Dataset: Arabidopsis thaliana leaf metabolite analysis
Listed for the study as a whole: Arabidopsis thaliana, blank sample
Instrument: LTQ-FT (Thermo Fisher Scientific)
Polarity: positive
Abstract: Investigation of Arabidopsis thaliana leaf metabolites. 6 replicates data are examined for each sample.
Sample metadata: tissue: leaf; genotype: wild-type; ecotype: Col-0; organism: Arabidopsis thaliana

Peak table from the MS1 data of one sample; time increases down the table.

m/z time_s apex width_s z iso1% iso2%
378.039 1011 1.1e4 12 - - -
307.996 1015 7.1e3 12 - - -
380.032 1016 3.0e4 48 - - -
249.206 1016 1.9e4 8 - - -
610.294 1016 8.1e3 13 - - -
240.050 1017 1.4e4 5 - - -
376.031 1020 6.0e3 5 - - -
240.050 1021 2.8e4 8 - - -
249.206 1021 2.1e4 11 - - -
240.052 1021 6.2e3 7 - - -
810.386 1022 7.4e3 69 - - -
309.004 1026 1.1e4 7 - - -
609.264 1026 8.0e3 24 - - -
384.115 1029 2.5e4 6 - - -
271.188 1032 1.5e4 29 - - -
376.042 1032 1.2e4 13 - - -
540.612 1036 1.7e4 11 - - -
1101.645 1036 6.4e3 5 - - -
249.206 1037 2.0e4 30 - - -
378.027 1037 4.2e3 6 - - -
611.287 1038 1.3e4 14 - - -
1140.655 1038 1.1e4 29 - - -
378.028 1043 5.9e3 15 - - -
1139.651 1044 1.9e4 15 - - -
311.001 1044 1.0e4 32 - - -
609.264 1044 9.6e3 30 - - -
810.386 1044 7.1e3 15 - - -
307.995 1044 5.0e3 9 - - -
1146.752 1045 9.1e3 17 - - -
540.612 1050 1.5e4 8 - - -
235.184 1050 7.1e3 11 - - -
236.184 1052 2.1e4 15 - - -
378.039 1052 1.1e4 13 - - -
1101.643 1054 1.0e4 41 - - -
1147.758 1054 7.6e3 10 - - -
307.997 1058 7.9e3 9 - - -
376.042 1060 1.6e4 6 - - -
309.004 1065 9.5e3 16 - - -
432.245 1066 3.4e4 6 - - -
570.324 1066 5.1e3 8 - - -
557.287 1067 1.9e4 6 - - -
249.206 1067 1.7e4 23 - - -
1120.728 1068 1.2e4 28 - - -
557.119 1070 3.6e4 14 - - -
378.039 1070 1.4e4 13 - - -
810.386 1070 8.1e3 46 - - -
1112.559 1071 1.1e4 4 - - -
271.190 1071 1.0e4 7 - - -
668.341 1072 3.5e4 11 - - -
834.673 1073 3.4e4 15 2 57 -
556.618 1074 3.4e4 13 - - -
668.542 1074 2.9e4 13 - - -
667.740 1075 2.9e4 12 - - -
834.924 1075 2.2e4 13 - - -
609.294 1075 1.5e4 5 - - -
311.995 1077 2.1e4 25 - - -
953.430 1077 1.5e4 7 - - -
376.031 1077 7.6e3 12 - - -
379.038 1077 1.6e4 26 - - -
271.188 1077 1.4e4 14 - - -
309.004 1083 1.1e4 13 - - -
1140.656 1088 1.2e4 16 - - -
314.181 1088 3.6e4 8 - - -
1125.630 1090 6.7e3 8 - - -
249.206 1092 1.7e4 26 - - -
249.206 1094 1.9e4 11 - - -
1146.753 1094 1.6e4 19 - - -
377.041 1095 1.5e4 45 - - -
1120.728 1095 1.5e4 33 - - -
309.993 1095 5.8e3 8 - - -
307.995 1095 4.7e3 15 - - -
376.032 1099 7.5e3 12 - - -
518.049 1099 1.4e4 11 - - -
540.947 1099 1.2e4 7 - - -
1088.376 1099 1.1e4 19 - - -
1049.963 1101 1.2e4 7 2 77 -
309.004 1101 1.0e4 8 - - -
400.150 1101 1.0e4 9 - - -
497.129 1102 2.6e4 7 - - -
236.184 1102 2.6e4 7 - - -
559.076 1102 1.5e4 8 - - -
1140.653 1102 1.0e4 7 - - -
502.084 1103 2.1e4 7 - - -
271.188 1103 1.2e4 11 - - -
307.996 1104 6.9e3 7 - - -
249.206 1105 1.6e4 9 - - -
953.433 1108 1.6e4 15 - - -
377.041 1110 1.8e4 12 - - -
609.264 1110 9.4e3 49 - - -
311.001 1112 1.1e4 28 - - -
611.287 1115 8.6e3 12 - - -
1140.656 1116 9.6e3 6 - - -
1101.643 1117 8.0e3 16 - - -
355.114 1120 2.5e4 5 - - -
249.206 1125 2.1e4 32 - - -
271.188 1125 1.4e4 34 - - -
378.039 1125 1.2e4 25 - - -
611.287 1128 9.7e3 14 - - -
1146.753 1129 1.2e4 27 - - -
235.182 1132 2.9e4 9 - - -
249.207 1132 1.3e4 4 - - -
298.097 1134 1.8e4 6 - - -
810.889 1137 6.7e3 12 - - -
1140.655 1140 1.1e4 14 - - -
249.206 1141 1.9e4 4 - - -
236.184 1144 2.0e4 12 - - -
953.433 1145 1.9e4 18 - - -
810.386 1145 1.2e4 25 - - -
596.134 1148 3.7e4 12 - - -
894.699 1149 1.8e4 15 - - -
540.612 1149 1.2e4 38 - - -
596.483 1149 9.8e3 6 - - -
715.961 1150 3.5e4 14 - - -
893.948 1150 3.3e4 18 2 66 -
311.995 1150 2.3e4 63 - - -
1120.729 1151 1.6e4 15 - - -
596.968 1152 1.6e4 5 - - -
309.004 1152 1.5e4 12 - - -
810.448 1152 7.3e3 6 - - -
596.802 1154 3.3e4 12 - - -
249.206 1154 1.8e4 6 - - -
378.039 1154 1.1e4 16 - - -
609.264 1155 9.7e3 25 - - -
511.403 1157 1.4e4 17 - - -
236.184 1160 2.6e4 12 - - -
235.183 1161 2.8e4 5 - - -
810.887 1161 7.2e3 8 - - -
249.206 1162 2.0e4 10 - - -
810.388 1166 9.3e3 9 - - -
310.001 1169 1.2e4 10 - - -
236.184 1171 2.2e4 12 - - -
540.946 1171 9.7e3 4 - - -
953.424 1174 1.5e4 7 - - -
392.148 1175 2.0e4 8 - - -
378.039 1176 1.0e4 7 - - -
1101.643 1176 7.9e3 23 1 70 -
342.176 1178 3.7e4 8 - - -
249.206 1179 2.4e4 20 - - -
347.131 1180 2.5e4 7 - - -
311.995 1184 2.1e4 77 - - -
1146.752 1184 1.4e4 31 - - -
235.184 1186 5.2e3 6 - - -
540.612 1186 1.3e4 21 - - -
611.288 1188 9.0e3 6 - - -
1147.755 1193 1.5e4 23 - - -
249.206 1194 1.8e4 10 - - -
570.324 1194 7.9e3 10 - - -
1140.654 1195 1.3e4 36 - - -
648.134 1198 3.0e4 12 1 30 -
311.996 1198 2.2e4 7 - - -
249.206 1204 2.3e4 5 - - -
376.042 1204 1.3e4 11 - - -
810.887 1204 8.0e3 6 - - -
235.182 1205 2.8e4 7 - - -
277.166 1206 3.5e4 6 - - -
609.263 1206 6.9e3 15 - - -
1125.631 1211 9.4e3 25 - - -
611.288 1212 1.3e4 13 - - -
540.612 1213 1.7e4 28 - - -
309.004 1213 1.0e4 15 - - -
1102.644 1214 9.0e3 9 - - -
810.887 1215 6.2e3 7 - - -
311.996 1216 1.5e4 8 - - -
378.039 1216 1.4e4 9 - - -
1140.656 1217 1.9e4 6 - - -
609.264 1217 8.0e3 13 - - -
1101.643 1219 1.0e4 31 - - -
380.036 1220 5.9e3 10 - - -
412.486 1221 3.7e4 6 2 35 -
249.206 1221 1.9e4 7 - - -
379.038 1221 1.6e4 72 - - -
549.645 1222 3.3e4 6 3 78 -
412.737 1223 3.2e4 7 - - -
271.188 1224 1.5e4 63 - - -
311.001 1224 1.1e4 15 - - -
378.039 1225 1.2e4 9 - - -
810.387 1225 7.9e3 23 - - -
249.206 1228 1.9e4 8 - - -
309.004 1230 1.3e4 20 - - -
307.996 1232 7.5e3 6 - - -
249.206 1234 1.7e4 6 - - -
1102.736 1234 7.3e3 7 - - -
1147.758 1240 7.9e3 7 - - -
811.919 1242 1.7e4 36 - - -
236.184 1243 2.1e4 7 - - -
376.042 1244 1.7e4 22 - - -
540.612 1244 1.1e4 11 - - -
609.264 1244 7.7e3 16 - - -
430.245 1245 1.8e4 5 - - -
1101.644 1246 1.1e4 25 - - -
311.995 1248 2.4e4 23 - - -
271.188 1250 1.1e4 15 - - -
309.004 1250 8.0e3 15 - - -
236.184 1252 2.5e4 12 - - -
1140.656 1254 1.1e4 16 - - -
1124.782 1254 8.1e3 6 - - -
540.947 1255 1.7e4 27 - - -
810.388 1255 1.0e4 28 - - -
378.044 1255 6.4e3 5 - - -
1104.705 1257 1.0e4 18 - - -
540.612 1258 1.8e4 10 - - -
1125.631 1259 1.1e4 12 - - -
249.206 1260 2.2e4 23 - - -
365.120 1261 1.4e4 5 - - -
810.889 1263 9.1e3 7 - - -
236.184 1266 2.7e4 19 - - -
611.286 1267 1.3e4 14 - - -
236.184 1269 2.4e4 5 - - -
1140.655 1273 1.4e4 8 - - -
609.263 1273 1.0e4 27 - - -
1146.751 1274 2.3e4 14 1 79 -
1120.729 1274 2.1e4 17 - - -
1125.632 1274 9.2e3 6 - - -
311.995 1275 2.4e4 11 - - -
378.039 1276 1.1e4 7 - - -
1104.705 1276 1.0e4 12 - - -
236.184 1277 2.5e4 8 - - -
249.206 1277 1.4e4 5 - - -
1102.646 1279 7.5e3 13 - - -
811.919 1280 1.5e4 11 - - -
311.001 1280 1.0e4 10 - - -
249.206 1285 2.2e4 17 - - -
610.294 1288 7.8e3 20 - - -
378.018 1288 6.6e3 7 - - -
561.194 1289 1.9e4 6 - - -
556.239 1290 2.6e4 8 - - -
376.031 1292 9.9e3 32 - - -
810.387 1293 7.6e3 16 - - -
311.001 1294 9.2e3 5 - - -
271.188 1296 1.3e4 11 - - -
1139.653 1299 1.4e4 14 - - -
236.184 1300 2.5e4 8 - - -
1104.704 1305 1.3e4 13 - - -
271.188 1306 2.2e4 4 - - -
377.041 1307 1.9e4 36 - - -
1147.756 1307 1.0e4 4 - - -
1047.159 1308 2.6e4 9 - - -
1102.645 1308 1.1e4 19 - - -
573.092 1309 2.5e4 10 - - -
309.004 1309 1.4e4 17 - - -
1011.189 1310 2.6e4 8 - - -
249.206 1310 2.0e4 17 - - -
517.104 1310 1.5e4 9 - - -
307.997 1310 1.0e4 11 - - -
1056.971 1312 3.7e4 13 1 72 -
548.038 1312 3.2e4 15 - - -
532.073 1314 1.6e4 13 - - -
1120.729 1315 2.2e4 29 - - -
1146.754 1315 1.6e4 25 - - -
1027.172 1316 3.2e4 10 - - -
533.068 1316 1.1e4 5 - - -
252.110 1316 3.6e4 5 - - -
953.439 1316 2.5e4 18 - - -
415.157 1316 1.1e4 10 - - -
236.184 1319 2.6e4 21 - - -
609.264 1321 1.1e4 20 - - -
249.206 1322 2.1e4 12 - - -
309.994 1322 7.0e3 6 - - -
323.074 1325 2.3e4 7 - - -
1123.624 1326 3.0e4 87 - - -
311.995 1326 2.4e4 5 - - -
318.118 1326 2.0e4 9 - - -
1102.646 1327 9.2e3 18 - - -
271.188 1331 1.7e4 12 - - -
540.946 1332 1.0e4 6 - - -
540.612 1338 1.6e4 16 - - -
376.031 1338 8.4e3 23 - - -
236.184 1339 2.7e4 8 - - -
249.206 1341 2.2e4 13 - - -
378.027 1343 8.6e3 19 - - -
367.160 1344 2.1e4 8 - - -
1125.630 1346 8.6e3 11 - - -
378.028 1347 6.7e3 6 - - -
1146.753 1348 1.4e4 6 - - -
236.184 1348 2.7e4 12 - - -
611.287 1348 1.3e4 16 - - -
308.003 1349 1.1e4 17 - - -
953.433 1354 1.6e4 9 - - -
310.000 1356 1.2e4 16 - - -
236.184 1358 2.8e4 10 - - -
540.947 1358 1.2e4 16 - - -
702.297 1359 2.1e4 6 - - -
609.263 1359 8.8e3 6 - - -
309.993 1359 6.7e3 13 - - -
757.218 1361 2.6e4 6 - - -
376.031 1362 6.5e3 7 - - -
1102.646 1363 6.8e3 6 - - -
609.292 1365 1.4e4 9 - - -
249.087 1367 2.5e4 6 - - -
309.004 1367 1.2e4 16 - - -
810.441 1367 8.9e3 9 - - -
811.920 1371 1.7e4 14 - - -
1127.688 1371 1.1e4 8 - - -
1146.755 1374 1.2e4 10 - - -
1097.639 1374 1.1e4 5 - - -
1125.630 1375 1.1e4 8 - - -
236.184 1378 3.0e4 19 - - -
249.206 1379 2.2e4 14 - - -
1139.652 1379 1.8e4 13 - - -
1223.156 1382 2.1e4 4 - - -
1070.384 1383 1.6e4 5 - - -
1124.627 1384 2.0e4 45 - - -
1140.654 1385 1.4e4 12 - - -
1146.753 1388 1.3e4 27 - - -
378.028 1389 6.8e3 6 - - -
311.001 1391 1.2e4 17 - - -
544.014 1394 2.3e4 16 - - -
370.115 1395 3.8e4 13 - - -
391.093 1396 2.9e4 15 - - -
968.075 1396 2.0e4 13 - - -
839.154 1397 3.7e4 9 - - -
1034.446 1397 2.8e4 14 2 119 -
207.059 1397 2.4e4 5 - - -
483.121 1397 1.8e4 12 - - -
271.188 1397 1.6e4 8 - - -
449.068 1398 2.5e4 16 - - -
914.156 1398 2.2e4 10 - - -
1343.352 1398 1.9e4 11 - - -
1057.342 1399 3.0e4 15 1 62 -
467.098 1400 1.9e4 12 - - -
471.050 1401 2.3e4 16 - - -
379.039 1401 1.9e4 31 - - -
935.076 1401 1.3e4 11 - - -
249.206 1404 2.1e4 28 - - -
309.004 1407 1.1e4 11 - - -
236.184 1408 3.5e4 7 - - -
235.184 1409 7.2e3 9 - - -
249.206 1415 1.8e4 5 - - -
378.038 1415 1.3e4 7 - - -
271.188 1416 1.6e4 25 - - -
1139.652 1420 1.5e4 16 - - -
1101.642 1421 1.0e4 11 - - -
249.206 1422 1.6e4 6 - - -
1146.756 1425 8.5e3 6 - - -
953.436 1429 1.9e4 5 - - -
249.206 1430 2.2e4 18 - - -
376.042 1430 1.7e4 33 - - -
433.113 1431 3.4e4 8 - - -
431.115 1431 3.0e4 8 - - -
271.188 1431 1.7e4 13 - - -
378.039 1432 1.2e4 12 - - -
236.184 1434 2.2e4 4 - - -
556.239 1438 1.9e4 6 - - -
609.264 1438 7.9e3 13 - - -
953.434 1441 1.8e4 9 - - -
310.000 1441 1.1e4 6 - - -
688.193 1441 9.5e3 7 - - -
379.038 1441 2.0e4 11 - - -
1139.652 1442 1.7e4 14 - - -
540.612 1443 2.1e4 10 - - -
1120.729 1443 1.9e4 22 - - -
1140.654 1449 1.4e4 6 - - -
1009.502 1451 1.8e4 6 - - -
1010.166 1452 2.4e4 7 - - -
810.886 1452 9.7e3 10 - - -
1009.833 1453 3.1e4 6 - - -
236.184 1453 2.8e4 10 - - -
311.995 1458 2.4e4 109 - - -
378.039 1459 1.3e4 24 - - -
1104.707 1461 8.6e3 16 - - -
1123.781 1462 8.3e3 8 - - -
607.264 1462 7.6e3 4 - - -
236.184 1462 2.4e4 14 - - -
271.188 1462 1.6e4 21 - - -
953.432 1462 1.4e4 8 - - -
810.947 1462 7.0e3 8 - - -
497.224 1463 2.7e4 7 - - -
249.206 1466 2.2e4 48 - - -
404.228 1466 1.8e4 6 - - -
540.612 1470 1.7e4 16 - - -
1101.643 1473 9.4e3 44 - - -
705.237 1473 3.5e4 7 - - -
236.184 1473 2.6e4 7 - - -
309.004 1473 1.1e4 14 - - -
308.003 1476 1.5e4 22 - - -
1125.630 1483 1.0e4 5 - - -
810.887 1485 6.5e3 4 - - -
610.293 1486 9.1e3 11 - - -
1140.655 1486 8.6e3 22 - - -
409.111 1488 3.3e4 8 - - -
795.231 1488 2.5e4 6 - - -
404.155 1489 1.9e4 6 - - -
249.206 1491 2.5e4 8 - - -
540.947 1493 1.1e4 19 - - -
611.287 1496 1.3e4 11 - - -
609.263 1498 1.0e4 21 - - -
1125.632 1499 1.2e4 15 - - -
492.148 1500 2.6e4 8 - - -
271.188 1501 1.5e4 45 - - -
378.028 1501 8.0e3 9 - - -
308.113 1502 3.2e4 9 - - -
236.184 1502 2.9e4 12 - - -
1078.439 1502 2.5e4 7 - - -
470.166 1502 1.9e4 5 - - -
956.353 1503 1.7e4 5 - - -
1160.211 1504 2.1e4 7 - - -
404.155 1505 2.9e4 9 - - -
540.612 1505 1.5e4 15 - - -
308.003 1505 1.1e4 8 - - -
810.386 1505 8.3e3 8 - - -
